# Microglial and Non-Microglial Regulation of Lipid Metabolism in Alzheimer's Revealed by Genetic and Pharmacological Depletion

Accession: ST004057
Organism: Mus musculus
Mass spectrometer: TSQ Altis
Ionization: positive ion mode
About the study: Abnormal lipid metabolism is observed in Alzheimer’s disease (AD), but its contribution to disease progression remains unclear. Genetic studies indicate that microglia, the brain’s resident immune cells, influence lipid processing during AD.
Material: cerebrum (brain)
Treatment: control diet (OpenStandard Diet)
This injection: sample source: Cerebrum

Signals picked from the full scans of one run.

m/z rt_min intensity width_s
890.0 0.12 2.1e5 10
811.7 0.13 2.3e6 21
507.3 0.13 1.3e6 35
546.4 0.13 1.0e6 27
673.4 0.13 7.2e5 303
639.5 0.13 6.7e5 17
646.5 0.13 6.3e5 56
649.4 0.13 6.2e5 34
901.7 0.13 5.3e5 9
900.7 0.13 5.2e5 306
543.8 0.13 5.0e5 8
862.7 0.13 3.7e5 13
878.7 0.13 3.4e5 308
961.8 0.13 3.3e5 18
933.6 0.13 2.6e5 18
598.2 0.13 2.5e5 8
970.9 0.13 2.4e5 6
905.2 0.13 2.4e5 18
785.7 0.15 1.7e6 11
653.5 0.15 7.7e5 16
516.3 0.15 7.0e5 31
611.1 0.15 6.5e5 15
640.4 0.15 5.8e5 25
919.7 0.15 5.7e5 9
713.5 0.15 5.4e5 20
620.4 0.15 3.5e5 26
637.7 0.15 3.4e5 10
938.3 0.15 2.2e5 13
744.6 0.17 1.2e6 10
745.6 0.17 1.2e6 35
743.6 0.17 1.2e6 29
911.8 0.17 3.9e5 41
666.8 0.17 2.9e5 16
696.5 0.18 1.5e6 56
519.4 0.18 1.2e6 37
531.4 0.18 8.5e5 44
557.5 0.18 5.4e5 19
706.5 0.18 5.3e5 48
656.5 0.18 4.2e5 31
641.8 0.18 3.2e5 23
